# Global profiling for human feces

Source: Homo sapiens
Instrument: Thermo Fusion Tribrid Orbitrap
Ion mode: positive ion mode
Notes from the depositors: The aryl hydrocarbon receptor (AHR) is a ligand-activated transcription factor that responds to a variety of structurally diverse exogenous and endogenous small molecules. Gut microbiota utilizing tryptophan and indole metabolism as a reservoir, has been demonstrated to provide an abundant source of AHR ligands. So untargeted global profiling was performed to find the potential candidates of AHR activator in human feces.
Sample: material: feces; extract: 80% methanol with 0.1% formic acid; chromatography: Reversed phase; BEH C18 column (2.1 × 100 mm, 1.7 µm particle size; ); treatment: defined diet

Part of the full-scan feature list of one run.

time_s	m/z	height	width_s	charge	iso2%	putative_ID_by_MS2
366	221.154	1.5e6	6	1	-
367	325.176	7.2e6	10	1	1	C16H25N2O5+
372	100.076	8.0e6	21	-	-
372	308.149	2.9e6	5	1	-	C16H22NO5+
372	307.165	1.5e6	5	1	-
374	137.060	1.6e6	6	1	-	C8H9O2+
375	295.096	4.9e6	5	1	-	C18H15O4+
375	313.107	3.1e6	5	1	-
375	348.144	2.6e6	5	1	-
378	146.060	1.7e6	8	1	-	C9H8NO+
384	109.101	1.4e6	8	1	-	C8H13+
390	307.165	1.7e6	5	1	-
392	164.071	1.0e7	5	1	-	C9H10NO2+
392	100.076	7.9e6	26	-	-
392	148.076	7.5e6	8	1	-
392	182.081	5.5e6	5	1	-	C9H12NO3+
394	281.117	6.4e6	6	1	-	C18H17O3+
394	338.193	2.4e6	5	2	-
394	334.165	2.4e6	5	1	-	C18H24NO5+
394	346.707	1.8e6	5	2	-
395	309.181	4.2e6	6	1	-	C16H25N2O4+
396	140.107	2.3e6	14	1	-
396	293.081	1.7e6	5	1	-
396	258.152	1.4e6	6	2	-
398	136.076	2.9e6	7	1	-
398	311.091	2.4e6	6	1	-
398	283.096	1.5e6	6	1	-
402	318.196	2.1e6	5	2	-
404	194.118	4.7e6	8	1	-	C11H16NO2+
406	303.134	1.6e6	7	1	-
407	368.720	2.9e6	5	2	-
407	360.207	2.6e6	5	2	-
412	295.096	9.1e6	6	1	-	C18H15O4+
412	348.144	6.0e6	6	1	-	C18H22NO6+
412	313.107	4.8e6	6	1	-	C18H17O5+
412	125.096	4.1e6	5	1	-	C8H13O+
412	171.102	3.4e6	5	1	-	C9H15O3+
412	225.123	1.6e6	7	1	-
415	340.209	1.9e6	5	2	-
415	348.722	1.8e6	5	2	-
418	100.076	6.4e6	4	-	-
418	291.170	1.4e6	5	1	-	C16H23N2O3+
419	390.733	2.7e6	6	2	-
419	399.246	1.7e6	5	2	-
419	382.220	1.7e6	6	2	-
420	148.076	1.4e7	9	1	-	C9H10NO+
423	100.076	6.6e6	19	-	-
423	309.181	4.0e6	6	1	-
424	303.134	1.6e6	12	1	-
425	211.133	2.1e6	6	1	-
425	229.143	2.0e6	6	1	-	FA 12:2;O2, C12H20O4 [M+H]+
427	370.736	1.5e6	5	2	-
431	412.746	3.6e6	5	2	-
431	421.259	3.5e6	5	2	-
431	611.344	2.1e6	6	1	7
431	404.233	1.6e6	5	2	-
439	100.076	6.5e6	7	-	-
439	339.191	2.3e6	9	1	-
441	443.273	1.8e6	5	2	-
441	434.759	1.7e6	5	2	-
443	637.324	3.0e6	7	1	8
444	164.071	9.4e6	5	1	-	C9H10NO2+
444	182.081	4.5e6	6	1	-	C9H12NO3+
444	136.076	2.8e6	13	1	-
452	164.071	8.2e6	6	1	-	C9H10NO2+
452	182.081	4.1e6	6	1	-	C9H12NO3+
452	136.076	2.3e6	6	-	-
452	313.107	2.2e6	5	1	-
452	142.123	2.0e6	8	1	-
453	100.076	6.3e6	15	-	-
453	191.107	2.5e6	6	1	-	C12H15O2+
453	209.117	2.1e6	6	1	-
454	319.165	2.0e6	6	1	-
456	100.076	6.0e6	4	-	-
458	304.118	1.7e6	6	1	-	C16H18NO5+
460	307.165	5.8e6	6	1	-
464	470.265	6.3e6	6	1	4
464	267.123	2.7e6	6	1	-	C14H19O5+
465	100.076	6.3e6	11	-	-
468	100.076	5.8e6	5	-	-
470	303.134	2.3e6	9	1	-	C16H19N2O4+
470	611.344	1.4e6	7	1	8
471	319.165	2.2e6	6	1	-	C17H23N2O4+
480	321.181	3.9e7	7	1	1
480	303.170	3.9e6	6	1	-	C17H23N2O3+
480	293.186	1.5e6	6	1	-
480	108.081	1.5e6	6	1	-
480	168.102	1.5e6	7	1	-
485	100.076	6.0e6	9	-	-
488	593.333	9.1e6	6	1	-
491	595.349	4.7e7	15	1	7
496	285.185	1.8e6	6	1	-	C19H25O2+
498	100.076	5.1e6	12	-	-
498	126.092	1.8e6	28	1	-	C7H12NO+
499	321.181	3.0e6	8	1	-
502	100.076	5.3e6	5	-	-
507	100.076	5.5e6	15	-	-
509	474.260	2.3e6	5	1	-
518	100.076	5.1e6	5	-	-
542	100.076	5.4e6	23	-	-
